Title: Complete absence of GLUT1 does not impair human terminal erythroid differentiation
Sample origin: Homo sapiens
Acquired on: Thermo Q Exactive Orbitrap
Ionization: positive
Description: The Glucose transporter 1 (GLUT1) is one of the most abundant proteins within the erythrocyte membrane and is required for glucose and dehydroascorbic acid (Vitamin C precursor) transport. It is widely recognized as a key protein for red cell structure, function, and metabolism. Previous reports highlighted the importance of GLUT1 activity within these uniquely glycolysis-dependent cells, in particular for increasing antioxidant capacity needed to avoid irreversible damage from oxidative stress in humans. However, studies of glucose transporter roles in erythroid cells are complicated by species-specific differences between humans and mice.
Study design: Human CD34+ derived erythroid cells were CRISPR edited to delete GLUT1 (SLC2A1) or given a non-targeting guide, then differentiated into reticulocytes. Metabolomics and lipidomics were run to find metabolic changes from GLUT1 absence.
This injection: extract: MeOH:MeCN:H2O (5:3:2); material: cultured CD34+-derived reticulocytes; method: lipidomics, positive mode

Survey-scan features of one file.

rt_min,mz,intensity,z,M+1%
2.05,219.1744,1.5e5,-,-
2.05,804.5016,7.5e4,1,49
2.05,339.2893,5.8e4,-,-
2.05,212.2007,5.7e4,-,-
2.05,700.4533,4.8e4,-,-
2.05,233.1489,4.4e4,-,-
2.05,802.4871,4.2e4,-,-
2.05,1116.2425,3.5e4,-,-
2.07,606.3762,1.6e5,-,-
2.07,431.0681,1.6e5,-,-
2.07,413.3254,1.5e5,-,-
2.07,376.3184,1.5e5,-,-
2.07,732.4834,1.2e5,-,-
2.07,385.3785,1.0e5,-,-
2.07,319.2994,6.5e4,-,-
2.07,541.3521,5.9e4,-,-
2.07,658.4074,5.2e4,-,-
2.07,184.1695,2.2e4,-,-
2.10,313.2734,1.3e5,-,-
2.10,355.0698,8.9e4,-,-
2.10,423.2140,7.7e4,-,-
2.10,216.0277,5.0e4,-,-
2.10,445.2328,4.6e4,-,-
2.10,399.2275,4.5e4,-,-
2.12,822.5845,1.4e5,-,-
2.12,648.4222,7.0e4,-,-
2.12,622.3710,6.2e4,-,-
2.12,349.2373,5.4e4,-,-
2.12,177.0434,3.2e4,-,-
2.14,636.4234,1.7e5,-,-
2.14,131.1179,1.6e5,-,-
2.14,717.5533,9.3e4,-,-
2.14,804.5373,4.6e4,-,-
2.14,235.1693,4.4e4,-,-
2.14,534.3560,4.3e4,-,-
2.14,258.2791,2.7e4,-,-
2.14,145.1335,2.4e4,-,-
2.14,153.1022,2.2e4,-,-
2.14,200.0957,2.2e4,-,-
2.14,156.0787,1.8e4,-,-
2.16,858.5123,1.9e5,1,53
2.16,692.4856,1.7e5,-,-
2.16,703.5378,1.7e5,-,-
2.16,715.5379,1.5e5,1,42
2.16,580.3973,1.1e5,-,-
2.16,372.3471,4.7e4,-,-
2.16,457.2902,2.8e4,-,-
2.16,158.0125,2.6e4,-,-
2.18,892.5901,9.2e4,1,50
2.18,920.6209,4.7e4,-,-
2.18,890.5737,3.9e4,-,-
2.18,848.5268,3.1e4,-,-
2.18,199.1692,2.9e4,-,-
2.21,788.5063,1.7e5,1,52
2.21,776.5423,1.1e5,1,47
2.21,706.5012,9.8e4,-,-
2.21,632.4284,6.5e4,-,-
2.21,823.5883,5.9e4,-,-
2.21,888.5590,5.6e4,1,57
2.21,829.5409,5.3e4,-,-
2.21,539.4782,5.1e4,-,-
2.21,704.4854,5.0e4,-,-
2.21,913.5774,4.8e4,-,-
2.21,900.5946,3.8e4,-,-
2.21,630.4127,3.1e4,-,-
2.21,234.0521,2.9e4,-,-
2.21,445.2908,2.5e4,-,-
2.21,985.2346,2.0e4,-,-
2.23,876.5945,1.6e5,1,53
2.23,786.5272,9.7e4,1,46
2.23,834.5462,6.2e4,1,55
2.23,844.5680,5.9e4,1,49
2.23,459.2680,5.5e4,-,-
2.23,517.3159,4.5e4,-,-
2.23,176.9830,3.2e4,-,-
2.23,218.1064,3.0e4,-,-
2.25,760.5478,1.9e5,1,42
2.25,399.3257,1.5e5,1,30
2.25,270.2791,1.3e5,-,-
2.25,340.3937,7.9e4,-,-
2.25,786.4916,7.3e4,1,50
2.25,385.2342,5.5e4,-,-
2.25,421.3061,4.7e4,-,-
2.25,873.5666,3.4e4,-,-
2.25,181.1699,2.3e4,-,-
2.25,158.1176,2.0e4,-,-
2.27,463.3780,2.0e5,-,-
2.27,646.4438,1.5e5,-,-
2.27,620.4289,1.2e5,1,35
2.27,413.3410,1.2e5,-,-
2.27,874.5808,1.1e5,1,46
2.27,832.5311,1.0e5,1,42
2.27,209.1535,7.6e4,-,-
2.27,830.5158,6.0e4,1,48
2.27,812.5055,5.7e4,-,-
2.27,902.6109,5.1e4,1,47
2.27,826.5212,4.3e4,-,-
2.27,758.4955,3.7e4,-,-
2.27,337.2734,2.5e4,-,-
2.27,325.3101,2.4e4,-,-
